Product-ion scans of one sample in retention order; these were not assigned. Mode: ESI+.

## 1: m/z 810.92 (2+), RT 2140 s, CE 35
Peak m/z	Abund
665.92	132
666.57	90
680.10	577
681.09	177
722.29	82
723.09	84
727.86	51
736.63	999
737.57	181
788.10	188
793.57	62
994.53	53
1065.48	46
1066.61	60
1164.53	178
1165.58	129
1221.55	98
1222.54	70

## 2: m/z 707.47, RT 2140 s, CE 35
Peak m/z	Abund
317.31	43
595.50	999
596.56	210

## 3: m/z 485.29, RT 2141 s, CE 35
Peak m/z	Abund
313.43	209
449.41	819
466.98	999

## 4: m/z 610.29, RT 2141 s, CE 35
Peak m/z	Abund
195.11	131
224.10	45
236.22	81
365.28	122
366.38	59
368.27	115
395.39	38
397.21	955
398.29	246
399.46	42
436.43	102
437.31	38
448.33	999
449.25	232
577.37	230
578.34	72
591.15	34
592.29	35

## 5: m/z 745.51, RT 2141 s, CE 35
Peak m/z	Abund
261.43	61
317.28	63
335.29	71
456.48	52
529.76	57
571.41	89
573.46	999
574.41	87
604.34	50
607.19	83
608.56	70
652.24	129
660.99	51
685.14	90
705.22	72
710.50	54
727.22	272
728.93	52

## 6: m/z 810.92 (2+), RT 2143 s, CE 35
Peak m/z	Abund
666.15	186
667.11	49
680.10	636
681.12	158
722.34	114
723.00	132
727.79	54
736.63	999
737.59	207
788.12	191
788.98	68
793.67	64
1065.56	98
1066.68	61
1164.57	197
1165.60	126
1221.61	104
1222.64	70

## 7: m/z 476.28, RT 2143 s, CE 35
Peak m/z	Abund
243.24	40
261.38	48
335.32	800
336.43	168
415.27	95
416.31	21
458.21	999
459.28	205

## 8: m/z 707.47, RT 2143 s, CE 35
Peak m/z	Abund
317.31	28
577.62	31
595.47	999
596.51	242

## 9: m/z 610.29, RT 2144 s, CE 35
Peak m/z	Abund
195.14	148
224.28	28
236.19	65
365.32	113
366.27	47
368.20	102
397.21	999
398.28	229
399.34	40
434.33	31
436.19	119
437.33	29
448.22	968
449.23	236
450.20	41
577.31	255
578.28	87
592.31	41

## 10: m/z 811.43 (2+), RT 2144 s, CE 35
Peak m/z	Abund
666.12	305
679.88	522
680.55	556
681.58	75
722.61	222
723.62	73
727.71	73
736.45	999
737.13	742
738.09	86
788.19	288
789.19	96
793.22	114
1065.55	128
1164.64	272
1165.58	152
1221.60	108
1222.68	76

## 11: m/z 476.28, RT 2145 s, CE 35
Peak m/z	Abund
243.33	29
261.29	75
304.43	29
335.36	815
336.38	129
415.29	110
458.25	999
459.34	177

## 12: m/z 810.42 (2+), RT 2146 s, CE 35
Peak m/z	Abund
666.12	210
667.24	57
679.78	318
680.42	287
681.04	117
722.61	147
727.73	52
736.68	999
737.43	158
738.06	60
787.93	70
788.59	101
793.34	82
994.51	45
1065.58	58
1164.59	179
1165.54	112
1221.65	62

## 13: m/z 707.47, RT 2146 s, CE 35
Peak m/z	Abund
317.37	27
335.39	21
577.12	23
595.44	999
596.53	230
689.39	21

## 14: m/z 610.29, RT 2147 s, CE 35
Peak m/z	Abund
195.08	160
236.24	71
365.27	143
366.25	54
368.20	113
395.43	35
396.63	88
397.29	938
398.29	226
399.38	35
434.34	46
436.13	141
448.23	999
449.22	248
450.30	36
577.29	247
578.29	81
591.36	34

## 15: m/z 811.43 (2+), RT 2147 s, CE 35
Peak m/z	Abund
666.15	161
680.07	505
681.08	118
722.73	152
723.64	27
727.69	53
736.64	999
737.58	177
788.13	176
793.63	64
994.49	58
1065.55	70
1066.47	46
1164.58	190
1165.58	106
1166.65	36
1221.63	83
1222.63	52

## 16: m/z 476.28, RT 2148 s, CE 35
Peak m/z	Abund
261.30	63
304.46	21
335.34	814
336.35	151
415.22	108
458.20	999
459.24	167

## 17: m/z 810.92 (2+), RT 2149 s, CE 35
Peak m/z	Abund
666.18	138
667.02	39
680.11	625
681.16	112
722.66	176
727.96	88
736.63	999
737.50	177
788.13	167
792.96	76
793.71	93
994.46	68
1065.50	100
1066.59	46
1164.56	194
1165.59	142
1221.67	97
1222.61	65

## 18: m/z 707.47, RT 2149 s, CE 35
Peak m/z	Abund
317.35	27
577.55	33
595.45	999
596.57	253

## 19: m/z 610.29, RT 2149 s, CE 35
Peak m/z	Abund
174.17	28
195.09	141
236.25	98
365.37	148
366.38	50
368.38	100
395.36	36
397.22	995
398.30	236
399.36	32
436.15	137
437.33	32
448.25	999
449.30	231
450.34	40
577.29	244
578.34	83
592.39	42

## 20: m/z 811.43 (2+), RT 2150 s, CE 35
Peak m/z	Abund
666.13	176
679.85	288
680.49	400
681.46	79
722.63	199
727.75	64
736.63	999
737.55	282
788.03	189
793.28	82
793.97	64
1065.52	79
1066.73	39
1164.57	254
1165.60	112
1166.66	64
1221.65	112
1222.60	70

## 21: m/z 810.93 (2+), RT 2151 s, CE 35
Peak m/z	Abund
665.83	95
666.51	111
680.11	612
681.08	135
722.65	148
728.09	48
736.61	999
737.58	206
788.15	202
792.74	45
793.74	47
994.49	47
1065.48	85
1066.62	48
1164.58	215
1165.55	150
1221.53	63
1222.62	71

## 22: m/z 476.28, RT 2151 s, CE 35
Peak m/z	Abund
243.32	20
261.36	63
304.45	30
335.28	825
336.39	180
415.23	75
416.39	20
458.16	999
459.33	179

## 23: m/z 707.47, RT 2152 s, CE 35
Peak m/z	Abund
317.39	51
577.61	40
595.52	999
596.52	182

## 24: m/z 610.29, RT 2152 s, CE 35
Peak m/z	Abund
195.13	136
236.22	78
365.30	125
366.38	44
368.21	103
369.30	29
395.23	35
396.57	62
397.31	999
398.27	216
399.43	38
436.22	149
437.31	33
448.24	937
449.28	235
450.28	29
577.28	212
578.32	59

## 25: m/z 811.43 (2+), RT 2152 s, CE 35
Peak m/z	Abund
666.14	154
667.07	37
680.15	564
681.12	112
722.41	83
723.10	106
736.65	999
737.60	160
788.11	194
793.51	51
994.43	48
1065.55	88
1066.60	59
1164.65	220
1165.61	120
1166.67	36
1221.49	66
1222.60	58

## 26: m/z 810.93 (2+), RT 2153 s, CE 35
Peak m/z	Abund
665.79	104
666.60	153
680.08	652
681.05	173
722.40	92
723.09	106
727.92	84
736.62	999
737.60	191
787.84	110
788.52	118
793.33	82
994.42	62
1065.54	73
1164.59	216
1165.63	124
1221.58	82
1222.64	62

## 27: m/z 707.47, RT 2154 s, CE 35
Peak m/z	Abund
317.33	44
577.52	31
595.47	999
596.49	215

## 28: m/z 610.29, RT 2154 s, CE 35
Peak m/z	Abund
195.12	165
224.10	23
236.21	60
365.30	112
366.31	37
368.23	116
395.29	33
397.17	999
398.25	284
399.32	36
434.30	30
436.27	154
437.39	40
448.27	884
449.35	272
450.35	44
577.34	238
578.37	74

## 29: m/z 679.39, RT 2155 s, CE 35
Peak m/z	Abund
245.24	100
263.15	119
265.62	86
275.24	125
283.18	92
337.31	412
355.39	729
437.23	310
450.95	183
455.23	203
467.69	87
469.11	394
481.27	110
486.00	355
487.19	300
499.31	999
522.76	80
661.25	707

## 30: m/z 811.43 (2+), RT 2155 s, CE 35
Peak m/z	Abund
666.09	144
680.08	621
681.18	105
722.40	103
723.21	80
727.91	65
736.66	999
737.66	226
788.19	144
793.15	85
994.45	53
1065.52	79
1066.61	62
1164.57	165
1165.60	96
1166.58	40
1221.62	79
1222.69	49

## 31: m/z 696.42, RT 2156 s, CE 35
Peak m/z	Abund
245.31	120
263.23	162
297.50	21
337.28	367
355.24	791
463.23	25
468.59	22
481.37	54
486.71	26
498.72	99
499.35	999
516.70	412
660.69	52
661.42	413

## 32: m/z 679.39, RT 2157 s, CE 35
Peak m/z	Abund
243.15	72
245.41	85
263.17	311
265.52	48
293.17	65
337.32	425
355.27	427
437.35	189
455.10	89
469.33	228
481.27	70
485.85	96
487.12	138
499.39	999
516.67	68
629.36	107
661.33	453
662.45	101

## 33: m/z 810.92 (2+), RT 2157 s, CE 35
Peak m/z	Abund
665.92	112
666.71	95
680.13	574
681.08	103
722.42	76
723.13	98
727.75	86
736.62	999
737.58	202
787.88	93
788.56	94
793.17	82
793.82	54
1065.54	99
1164.59	157
1165.64	121
1221.67	98
1222.51	62

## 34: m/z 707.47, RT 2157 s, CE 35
Peak m/z	Abund
317.39	33
335.22	20
539.54	22
595.50	999
596.58	276

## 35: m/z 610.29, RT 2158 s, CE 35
Peak m/z	Abund
192.18	34
195.18	144
236.23	84
365.37	94
366.31	44
368.23	90
369.28	28
395.37	34
397.27	999
398.30	206
399.36	35
436.21	125
448.29	909
449.25	197
450.38	32
577.34	265
578.39	77
592.36	46

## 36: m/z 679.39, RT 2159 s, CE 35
Peak m/z	Abund
245.23	147
263.17	311
293.31	67
324.66	65
337.31	688
355.05	679
371.31	86
425.40	74
437.40	154
468.01	122
469.37	316
481.36	68
486.55	104
487.30	215
499.38	999
516.77	77
647.83	100
661.18	652

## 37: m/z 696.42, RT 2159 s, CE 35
Peak m/z	Abund
245.41	95
263.35	192
337.36	297
354.75	90
355.38	535
481.20	31
487.11	48
499.24	999
514.39	26
516.17	121
517.04	317
596.78	27
597.72	39
629.22	21
661.39	475
678.30	21

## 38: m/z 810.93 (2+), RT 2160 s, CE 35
Peak m/z	Abund
666.16	191
679.83	363
680.56	379
722.63	157
723.71	50
727.73	72
736.65	999
737.60	196
788.17	169
793.17	82
793.99	46
1065.52	100
1066.61	52
1164.53	237
1165.56	109
1166.52	67
1221.56	89
1222.58	64

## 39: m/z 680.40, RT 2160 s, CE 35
Peak m/z	Abund
245.35	103
263.18	295
293.24	84
325.31	67
337.37	340
355.13	883
356.16	203
419.29	59
437.36	173
469.31	276
470.35	81
487.20	373
499.30	999
500.34	204
517.19	109
629.37	132
661.32	210
662.39	160

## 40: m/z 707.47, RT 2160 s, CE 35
Peak m/z	Abund
317.25	26
595.51	999
596.54	195

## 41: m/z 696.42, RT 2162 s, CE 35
Peak m/z	Abund
245.29	43
263.30	139
337.42	232
355.14	530
487.37	35
499.34	999
500.34	22
516.19	72
517.00	308
597.62	34
598.53	25
629.06	23
661.39	327
662.28	21

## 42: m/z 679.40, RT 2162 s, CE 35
Peak m/z	Abund
245.32	172
263.35	433
283.19	109
336.78	102
337.46	347
355.03	589
355.70	200
419.36	80
437.33	519
455.18	88
469.33	502
481.24	177
486.99	216
499.34	999
516.64	84
607.43	83
629.44	95
661.26	424

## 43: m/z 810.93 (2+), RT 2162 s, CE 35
Peak m/z	Abund
666.10	167
680.09	630
681.17	138
722.62	191
728.07	96
736.64	999
737.46	203
738.16	41
787.98	95
788.62	85
793.19	90
995.48	37
1065.53	100
1164.53	184
1165.57	107
1166.64	44
1221.60	88
1222.57	43

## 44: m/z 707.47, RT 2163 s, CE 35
Peak m/z	Abund
317.33	34
521.50	30
577.56	23
595.48	999
596.56	259

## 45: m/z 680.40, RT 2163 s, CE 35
Peak m/z	Abund
263.23	218
282.98	88
337.33	336
338.42	101
355.14	537
356.18	193
437.26	214
469.11	663
470.35	152
486.35	97
487.13	998
488.18	177
499.30	999
517.34	91
606.48	109
624.52	119
661.23	562
662.54	357

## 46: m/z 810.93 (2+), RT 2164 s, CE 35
Peak m/z	Abund
665.81	131
666.61	170
680.14	916
681.09	170
722.65	239
727.60	114
736.41	999
737.11	792
738.04	78
787.89	146
788.57	188
793.18	90
1065.55	124
1066.59	72
1164.57	259
1165.52	189
1221.58	125
1222.51	150

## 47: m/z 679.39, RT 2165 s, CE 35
Peak m/z	Abund
245.37	145
263.56	197
307.23	146
325.08	120
337.41	173
355.18	599
419.42	172
455.21	226
468.33	154
469.30	999
484.69	180
485.34	201
487.03	946
499.40	543
516.51	232
623.28	115
647.30	139
661.37	442

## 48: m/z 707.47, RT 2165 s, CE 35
Peak m/z	Abund
317.23	38
521.58	24
577.59	49
595.51	999
596.63	217

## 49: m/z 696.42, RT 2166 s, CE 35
Peak m/z	Abund
245.42	186
263.24	95
289.61	58
337.31	323
354.69	116
355.30	639
469.50	52
487.42	119
499.38	999
516.37	333
517.08	362
597.62	303
598.75	44
629.33	106
660.77	62
661.38	354
678.16	76
679.06	149

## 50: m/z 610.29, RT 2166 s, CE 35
Peak m/z	Abund
195.18	154
236.22	61
333.18	21
365.20	128
366.29	64
368.22	120
369.36	35
395.25	26
397.22	999
398.30	252
399.31	38
436.24	136
448.26	979
449.30	222
450.32	28
577.35	241
578.32	80
592.37	32

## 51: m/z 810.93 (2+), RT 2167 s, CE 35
Peak m/z	Abund
665.92	104
666.56	110
680.10	565
681.03	157
722.39	97
723.10	119
727.71	68
736.61	999
737.53	192
787.89	125
788.59	88
793.26	95
994.53	59
1065.49	78
1164.62	185
1165.55	124
1221.60	92
1222.56	75

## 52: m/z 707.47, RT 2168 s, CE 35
Peak m/z	Abund
559.51	23
577.51	22
595.51	999
596.57	223

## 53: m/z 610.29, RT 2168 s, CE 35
Peak m/z	Abund
195.18	167
236.29	69
365.32	130
366.28	48
368.17	110
395.37	27
397.27	999
398.29	220
399.36	42
434.28	30
436.15	116
437.24	28
448.25	898
449.29	236
450.38	41
577.31	214
578.32	113
592.41	49

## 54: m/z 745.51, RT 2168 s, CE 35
Peak m/z	Abund
317.25	113
335.44	52
467.46	51
468.41	53
480.90	45
485.28	32
504.15	40
533.62	40
573.48	999
574.19	31
601.45	46
603.81	34
607.17	59
608.80	50
633.65	60
694.10	152
709.27	33
727.15	103

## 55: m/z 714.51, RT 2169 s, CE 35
Peak m/z	Abund
573.49	999
574.44	300
600.58	35
601.59	27

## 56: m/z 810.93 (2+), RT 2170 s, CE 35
Peak m/z	Abund
666.15	177
667.12	43
680.11	635
681.08	117
722.71	185
723.68	61
727.70	56
736.64	999
737.66	143
788.22	203
793.52	50
994.45	43
1065.51	81
1164.65	190
1165.58	101
1166.68	48
1221.59	97
1222.66	65

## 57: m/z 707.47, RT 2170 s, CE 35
Peak m/z	Abund
317.28	38
577.53	26
595.47	999
596.55	196

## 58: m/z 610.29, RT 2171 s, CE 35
Peak m/z	Abund
195.17	163
236.12	87
365.17	109
366.21	36
368.29	124
395.37	33
396.65	99
397.29	999
398.34	268
399.24	29
434.27	31
436.21	140
448.29	923
449.24	226
450.30	46
577.34	272
578.34	82
591.36	37

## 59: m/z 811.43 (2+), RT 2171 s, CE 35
Peak m/z	Abund
666.17	171
680.14	614
681.13	108
722.64	184
727.91	55
736.64	999
737.60	211
788.19	165
793.19	51
794.05	54
994.53	41
1065.50	88
1066.58	46
1164.63	157
1165.55	119
1166.55	56
1221.57	78
1222.56	52

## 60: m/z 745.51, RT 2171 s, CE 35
Peak m/z	Abund
308.41	64
317.36	149
337.31	66
359.36	33
385.35	30
415.08	37
427.31	30
468.64	83
573.47	999
591.91	53
601.83	104
602.73	59
607.47	37
608.14	76
656.41	127
680.42	67
695.22	54
727.41	144

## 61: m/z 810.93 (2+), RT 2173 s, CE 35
Peak m/z	Abund
666.12	144
667.12	38
680.10	564
680.97	118
722.69	171
736.67	999
737.57	188
788.09	146
789.11	42
793.13	62
794.16	41
994.56	41
1065.55	92
1066.62	43
1164.57	181
1165.58	124
1221.62	108
1222.63	58

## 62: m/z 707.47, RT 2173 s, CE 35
Peak m/z	Abund
315.41	23
317.28	41
335.40	22
521.73	23
577.66	26
595.51	999
596.56	199
613.42	30

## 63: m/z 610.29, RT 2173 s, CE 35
Peak m/z	Abund
195.12	169
236.17	77
365.17	126
366.24	56
368.30	83
395.34	36
396.56	79
397.32	953
398.34	211
434.27	38
436.22	145
437.27	44
448.30	999
449.27	254
450.26	38
577.31	215
578.37	90
592.38	35

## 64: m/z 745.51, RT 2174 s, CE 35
Peak m/z	Abund
295.33	58
310.65	42
317.38	155
335.31	51
376.39	41
450.30	46
467.16	206
479.25	65
573.48	999
579.67	82
587.62	43
602.58	62
656.41	185
675.04	43
694.15	210
725.57	46
727.02	177
729.48	60

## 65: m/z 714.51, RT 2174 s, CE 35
Peak m/z	Abund
571.41	24
573.44	999
574.56	300
600.57	25
602.18	29

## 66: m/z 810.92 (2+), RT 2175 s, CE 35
Peak m/z	Abund
666.15	177
680.10	587
681.01	131
722.71	210
723.68	39
736.62	999
737.55	186
788.08	161
789.09	67
792.90	47
793.68	77
994.49	52
1065.55	60
1066.64	55
1164.64	219
1165.62	114
1221.61	90
1222.71	60

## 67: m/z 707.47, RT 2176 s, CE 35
Peak m/z	Abund
317.17	32
521.48	23
577.59	25
595.51	999
596.58	171

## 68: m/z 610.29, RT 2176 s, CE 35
Peak m/z	Abund
195.06	157
236.22	72
365.33	128
366.33	38
368.27	82
395.43	37
396.40	81
397.30	999
398.32	213
399.39	42
434.35	38
436.21	126
448.32	942
449.39	232
450.24	36
577.33	297
578.33	72
592.29	34

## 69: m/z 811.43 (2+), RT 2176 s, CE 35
Peak m/z	Abund
666.19	166
667.02	40
680.10	545
681.11	131
722.54	115
723.67	58
728.15	42
736.64	999
737.59	242
788.12	194
793.59	44
994.59	43
1065.53	77
1066.65	56
1164.65	208
1165.71	123
1221.65	71
1222.63	51

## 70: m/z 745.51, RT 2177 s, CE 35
Peak m/z	Abund
233.48	32
243.27	83
309.57	37
317.19	134
335.57	46
415.23	155
467.40	50
541.29	36
548.61	51
573.40	999
574.56	36
602.77	33
605.36	55
608.57	56
616.28	47
633.49	74
656.64	219
727.40	173

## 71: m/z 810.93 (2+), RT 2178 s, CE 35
Peak m/z	Abund
308.24	81
666.12	299
679.82	528
680.55	621
722.45	198
723.17	83
727.69	101
736.36	999
737.10	970
788.24	373
793.34	98
994.43	87
1065.59	155
1164.58	344
1165.64	194
1166.58	77
1221.64	126
1222.61	96

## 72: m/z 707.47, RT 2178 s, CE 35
Peak m/z	Abund
317.45	28
521.44	24
595.49	999
596.58	204

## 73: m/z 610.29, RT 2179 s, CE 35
Peak m/z	Abund
174.16	28
195.13	159
224.17	28
236.18	103
365.24	125
366.25	62
368.38	109
396.23	67
397.29	999
398.32	235
399.35	38
436.25	134
448.28	954
449.27	278
577.35	251
578.44	86
590.48	27
592.32	26

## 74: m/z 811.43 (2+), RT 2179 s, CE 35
Peak m/z	Abund
665.82	125
666.57	190
680.12	999
681.00	209
722.38	131
723.06	151
727.74	103
736.35	848
737.22	964
787.85	125
788.67	175
793.22	92
994.56	72
1065.54	168
1066.63	72
1164.61	319
1165.61	159
1221.67	140

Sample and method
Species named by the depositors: Solanum melongena
Instrument: LTQ-FT (Thermo Fisher Scientific)
Sample: organism: Solanum melongena; tissue: flesh of fruit; cultivar: Senryounigou
Study: Comparison of metabolites among eggplant fruit tissues
